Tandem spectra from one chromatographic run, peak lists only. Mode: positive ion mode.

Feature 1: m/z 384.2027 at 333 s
<moz>109.065 157.101 161.096 173.096 189.092 215.108 243.137 257.117 257.154 275.128 285.148 303.122 303.159 313.143 321.133 321.165 331.117 331.154 349.128 349.165 367.137 367.180</moz>
<intensity>34.4 35.6 35.1 34.8 35.0 35.8 39.2 39.0 40.8 52.1 44.2 61.5 98.0 38.6 61.7 64.4 47.1 79.2 84.1 100.0 65.9 59.7</intensity>

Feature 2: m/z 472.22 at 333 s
<moz>81.070 95.049 107.086 109.065 121.065 123.080 143.086 145.101 147.080 151.076 157.101 165.091 173.097 175.112 215.107 355.154 373.164 391.177 419.172 437.142 437.184 447.346</moz>
<intensity>47.1 79.9 66.3 48.2 56.3 67.3 48.1 53.7 50.0 64.0 61.2 52.3 49.2 49.8 47.5 51.8 71.5 71.6 90.1 58.2 67.5 100.0</intensity>

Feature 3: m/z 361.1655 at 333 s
<moz>95.049 95.086 123.080 135.080 143.086 149.096 171.117 195.117 209.132 241.122 255.139 269.153 297.148 302.211 309.132 315.158 321.130 325.143 343.155 344.153 344.223 361.163</moz>
<intensity>7.6 13.3 7.5 7.4 7.3 7.5 7.2 9.1 7.6 9.6 11.0 9.9 13.1 9.1 8.3 12.1 7.3 8.1 21.0 13.0 8.5 100.0</intensity>

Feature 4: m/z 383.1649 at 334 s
<moz>173.096 215.107 257.118 259.133 275.127 285.148 301.143 303.122 303.158 319.155 321.133 321.170 331.117 331.154 347.149 348.151 349.128 349.165 365.160 367.138 367.176 383.163</moz>
<intensity>32.3 32.0 38.0 38.4 38.1 54.5 36.9 41.6 59.4 47.9 53.2 54.7 32.8 51.9 31.7 35.9 77.3 100.0 35.0 59.4 58.6 48.5</intensity>

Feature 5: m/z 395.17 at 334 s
<moz>107.086 199.111 225.129 243.139 271.132 285.147 287.127 297.147 313.143 315.158 331.154 333.132 333.170 343.154 359.148 361.127 361.166 377.158 378.155 379.133 379.180 395.167</moz>
<intensity>26.6 30.8 26.1 27.0 37.2 32.4 27.5 30.6 37.2 45.7 50.4 28.1 34.8 44.8 34.7 56.2 67.8 38.3 26.8 41.6 53.4 100.0</intensity>

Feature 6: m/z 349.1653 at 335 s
<moz>107.086 123.080 157.101 159.117 183.117 187.112 197.132 215.107 225.128 243.138 257.117 257.153 267.138 285.148 287.127 303.159 304.157 313.143 331.117 331.154 332.151 349.163</moz>
<intensity>11.9 12.1 13.7 15.0 15.2 12.0 11.9 14.0 11.9 19.1 12.6 15.6 14.0 22.1 13.4 20.3 13.6 15.7 11.9 27.1 19.9 100.0</intensity>

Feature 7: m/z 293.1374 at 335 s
<moz>93.070 105.070 119.085 121.101 131.085 135.080 145.101 159.117 166.123 173.096 173.133 187.112 201.127 205.122 215.107 229.122 247.132 248.130 275.128 276.124 276.159 293.137</moz>
<intensity>10.9 11.2 15.3 10.8 11.8 17.4 12.0 18.2 13.0 15.9 13.7 24.1 15.0 17.5 15.5 18.7 23.0 19.4 19.4 16.6 11.5 100.0</intensity>

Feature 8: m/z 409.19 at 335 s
<moz>159.081 215.107 239.144 255.138 257.153 271.133 285.148 299.164 311.127 317.138 327.159 329.138 329.174 345.133 347.149 373.165 374.166 375.142 375.185 391.179 392.180 393.151</moz>
<intensity>35.1 33.0 35.1 35.2 32.8 35.7 39.3 34.2 39.5 34.6 39.8 68.9 44.5 35.1 70.6 42.9 33.3 100.0 48.6 50.2 32.8 76.7</intensity>

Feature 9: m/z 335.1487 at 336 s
<moz>81.070 119.086 133.101 145.101 157.101 159.117 161.096 171.117 175.112 229.122 243.138 271.133 271.168 289.143 299.128 301.143 317.138 317.175 318.142 318.167 319.153 335.147</moz>
<intensity>11.1 10.9 10.8 13.2 11.6 10.8 12.0 10.5 10.5 12.0 23.3 21.1 11.8 20.5 13.2 11.5 29.9 12.7 13.0 11.8 12.7 100.0</intensity>

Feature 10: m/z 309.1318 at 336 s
<moz>109.065 119.085 133.101 149.096 155.071 159.117 161.096 187.112 217.123 220.132 229.122 245.117 247.132 250.107 263.126 275.127 291.123 291.159 292.120 292.156 293.137 309.131</moz>
<intensity>40.5 31.8 42.9 24.4 27.6 33.2 28.1 30.8 35.3 41.9 28.1 36.7 25.5 24.0 32.2 26.4 35.7 30.6 37.7 27.8 61.3 100.0</intensity>

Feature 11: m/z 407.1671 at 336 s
<moz>107.086 119.085 157.101 171.116 211.111 213.127 255.138 283.132 297.147 315.158 325.143 327.158 343.155 345.170 361.166 371.148 373.167 389.160 390.151 391.129 391.183 407.168</moz>
<intensity>15.4 12.8 12.9 15.6 13.9 14.3 15.1 14.3 16.5 16.6 15.8 16.0 24.5 17.6 15.0 13.6 25.0 23.1 13.6 15.0 16.3 100.0</intensity>

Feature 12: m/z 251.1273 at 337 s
<moz>95.086 104.107 105.070 111.044 112.048 119.085 121.101 123.080 137.096 141.091 145.102 149.096 151.075 159.117 163.112 173.096 187.112 191.106 193.086 205.122 233.117 251.127</moz>
<intensity>5.3 6.4 6.7 100.0 8.5 5.0 6.1 38.8 5.4 8.0 6.5 10.6 7.5 6.5 11.5 7.7 6.4 24.1 6.5 18.7 12.6 50.9</intensity>

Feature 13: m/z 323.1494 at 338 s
<moz>107.086 109.065 119.086 159.117 171.117 173.096 175.112 187.112 199.112 203.106 217.122 231.138 259.133 261.149 277.143 287.127 289.143 305.138 305.174 306.136 307.154 323.147</moz>
<intensity>16.5 16.9 18.7 22.1 18.0 16.7 17.8 16.1 18.2 16.9 17.3 20.7 29.3 17.4 20.5 18.7 18.3 28.9 16.7 17.5 28.9 100.0</intensity>

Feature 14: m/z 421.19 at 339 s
<moz>89.060 105.070 109.065 133.101 135.080 157.101 241.123 255.138 297.148 315.157 339.159 341.137 341.175 357.171 359.148 385.164 387.138 387.188 403.180 404.174 405.148 421.189</moz>
<intensity>14.2 12.6 12.4 12.6 12.7 12.9 12.9 12.6 14.4 14.3 15.8 13.6 12.8 15.6 15.8 13.3 18.0 14.2 22.7 12.4 15.4 100.0</intensity>

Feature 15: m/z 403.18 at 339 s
<moz>95.085 105.070 107.086 109.065 119.086 121.065 133.101 135.080 145.101 157.101 161.096 175.076 187.112 237.128 309.134 363.142 369.153 385.125 385.168 386.159 386.198 403.175</moz>
<intensity>7.0 8.3 6.5 9.1 8.2 6.4 6.8 7.0 6.4 7.4 8.9 6.4 6.8 6.4 6.7 7.3 8.1 6.4 10.8 9.7 6.7 100.0</intensity>

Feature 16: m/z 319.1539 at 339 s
<moz>107.086 109.065 119.086 121.101 135.080 143.086 147.080 157.101 159.117 171.116 173.096 185.133 189.091 199.112 213.128 227.144 255.139 259.133 273.148 301.143 302.140 319.153</moz>
<intensity>13.6 10.4 12.0 9.9 9.4 10.1 10.1 9.8 10.0 13.4 9.7 13.0 9.8 12.8 14.7 10.3 16.7 12.5 19.5 26.4 22.4 100.0</intensity>

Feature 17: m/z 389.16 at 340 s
<moz>95.049 95.086 107.085 109.065 114.091 133.101 145.101 157.101 165.091 173.096 175.076 183.117 203.107 229.122 291.159 297.147 325.144 343.154 371.146 371.185 372.184 389.158</moz>
<intensity>7.1 6.2 7.2 8.0 5.4 6.2 6.1 5.4 5.3 8.0 5.2 5.6 6.8 5.2 6.0 5.7 7.8 5.3 10.8 6.8 7.8 100.0</intensity>

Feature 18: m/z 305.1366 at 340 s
<moz>105.070 107.086 119.086 124.076 133.101 138.092 143.086 145.101 157.101 159.117 171.117 213.127 241.122 245.117 245.153 259.133 259.168 287.128 287.164 288.125 288.160 305.137</moz>
<intensity>10.4 10.2 11.4 11.9 10.7 15.7 11.0 10.3 12.2 14.5 10.9 12.2 14.3 11.9 10.2 14.8 12.6 15.2 18.1 12.1 15.6 100.0</intensity>

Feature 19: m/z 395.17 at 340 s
<moz>119.085 215.107 225.129 227.144 243.138 271.132 285.148 289.143 313.143 315.122 315.158 331.154 333.132 333.170 343.155 359.149 361.127 361.165 377.159 379.131 379.179 395.167</moz>
<intensity>30.4 30.3 33.7 30.3 32.6 32.5 34.5 32.5 39.2 31.8 57.0 45.8 33.1 42.4 48.2 47.7 41.8 77.8 49.4 37.3 54.6 100.0</intensity>

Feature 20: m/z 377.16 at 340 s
<moz>107.085 109.065 119.085 157.101 159.117 206.154 239.144 243.138 267.138 271.132 285.149 313.143 313.179 315.158 331.154 341.138 343.156 359.149 360.140 360.187 361.166 377.157</moz>
<intensity>9.3 10.0 11.7 10.3 8.9 24.0 11.5 9.9 10.0 8.6 11.3 19.0 10.2 12.6 17.1 12.8 9.3 26.2 13.0 15.7 11.7 100.0</intensity>

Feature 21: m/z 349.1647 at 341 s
<moz>119.085 123.080 145.102 157.101 159.117 171.117 197.133 225.127 229.123 243.138 257.154 267.138 285.148 289.143 303.159 313.143 331.117 331.154 332.153 333.133 333.170 349.163</moz>
<intensity>15.5 12.8 13.3 16.9 12.7 18.6 14.2 14.0 14.4 19.0 17.1 13.0 27.2 12.6 22.4 21.0 14.2 33.0 18.8 14.7 12.8 100.0</intensity>

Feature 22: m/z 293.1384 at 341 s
<moz>105.070 109.065 119.086 123.081 145.102 159.117 163.075 166.123 173.096 173.133 187.111 201.127 205.123 215.107 229.122 233.117 247.132 248.129 275.128 276.126 276.161 293.137</moz>
<intensity>18.5 16.1 20.1 15.7 20.0 30.3 18.4 25.4 16.6 15.7 20.7 16.8 24.1 15.5 22.9 16.5 29.6 29.9 33.4 22.8 19.5 100.0</intensity>

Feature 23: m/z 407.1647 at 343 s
<moz>89.060 119.086 135.080 145.101 173.096 255.139 269.153 283.132 297.148 325.143 327.159 343.154 343.191 345.168 361.167 371.147 373.168 389.155 389.197 391.137 391.180 407.167</moz>
<intensity>11.3 12.5 11.9 11.5 11.7 14.9 11.4 12.0 13.7 18.8 15.7 18.5 12.0 18.3 12.9 13.8 20.3 21.1 11.9 12.1 17.1 100.0</intensity>

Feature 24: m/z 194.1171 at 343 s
<moz>81.070 91.054 93.070 95.049 107.049 107.085 109.065 121.065 121.101 131.086 135.044 135.080 135.117 136.047 149.060 149.096 149.133 152.071 177.091 177.127 194.117</moz>
<intensity>1.9 1.8 3.2 2.0 5.0 4.8 1.9 2.3 4.1 2.0 57.1 5.1 4.9 5.8 1.9 7.6 3.3 3.2 4.3 2.2 100.0</intensity>

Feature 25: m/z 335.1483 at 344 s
<moz>95.086 107.086 119.086 145.101 157.101 171.117 201.127 215.107 229.122 243.137 257.120 271.132 271.168 289.143 299.127 299.163 317.138 317.175 318.136 318.172 319.154 335.147</moz>
<intensity>11.0 13.8 12.6 11.1 11.9 13.6 11.3 12.2 14.7 16.4 12.0 21.9 12.6 20.5 12.7 13.0 28.9 18.3 11.5 11.7 11.8 100.0</intensity>

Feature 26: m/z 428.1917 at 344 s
<moz>87.044 89.060 95.049 107.085 109.065 119.085 121.065 123.080 301.143 319.154 329.137 329.174 347.148 347.187 351.144 365.160 375.140 375.185 387.143 393.149 393.193 411.172</moz>
<intensity>41.2 49.1 47.8 50.5 40.8 44.2 38.8 55.3 44.7 42.7 50.1 37.1 77.9 45.1 47.3 66.4 55.5 54.0 36.5 100.0 48.6 49.5</intensity>

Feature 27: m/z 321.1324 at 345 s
<moz>145.101 157.102 159.117 171.117 173.096 173.132 197.132 201.127 203.107 215.106 229.123 257.116 257.153 275.130 275.163 277.154 285.147 303.123 303.158 304.157 305.137 321.131</moz>
<intensity>15.2 13.1 15.6 14.8 15.6 13.2 13.7 13.1 14.1 13.5 13.0 17.6 25.8 16.1 18.2 25.5 20.0 18.0 38.0 18.4 13.3 100.0</intensity>

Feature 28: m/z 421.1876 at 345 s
<moz>89.060 95.086 109.065 123.080 145.101 157.102 185.096 197.132 269.154 297.148 311.163 325.144 341.142 341.172 358.171 359.148 385.162 387.137 387.190 403.177 405.148 421.187</moz>
<intensity>15.2 14.5 13.7 13.9 12.6 14.8 12.6 12.5 14.6 14.1 14.4 13.6 14.9 15.1 12.7 21.3 15.4 19.3 18.2 19.6 22.4 100.0</intensity>

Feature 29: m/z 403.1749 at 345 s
<moz>95.049 95.086 105.070 107.086 109.065 109.101 119.086 123.081 133.101 135.080 145.101 147.080 153.091 173.096 201.091 305.138 339.159 351.144 369.155 385.165 386.157 403.174</moz>
<intensity>9.4 8.6 6.7 7.9 6.7 6.9 6.8 9.9 7.8 11.5 6.5 7.1 6.4 7.8 6.8 6.6 7.2 6.9 7.2 12.0 11.1 100.0</intensity>

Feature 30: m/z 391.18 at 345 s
<moz>95.049 109.065 114.091 147.080 149.023 150.027 167.034 211.112 255.138 281.152 285.147 299.163 309.148 313.142 327.159 329.172 345.171 346.169 355.153 373.126 373.166 374.163</moz>
<intensity>4.0 4.4 3.9 3.7 100.0 8.1 9.1 4.4 4.6 5.3 3.9 4.1 3.8 3.7 7.2 4.6 4.3 3.7 3.6 4.1 9.8 6.6</intensity>

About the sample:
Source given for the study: environmental samples
Instrument: Q Exactive
Preparation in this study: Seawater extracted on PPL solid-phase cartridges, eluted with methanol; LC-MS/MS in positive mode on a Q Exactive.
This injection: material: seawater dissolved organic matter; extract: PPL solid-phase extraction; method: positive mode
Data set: Marine DOM Hawaii K-Bay Survey
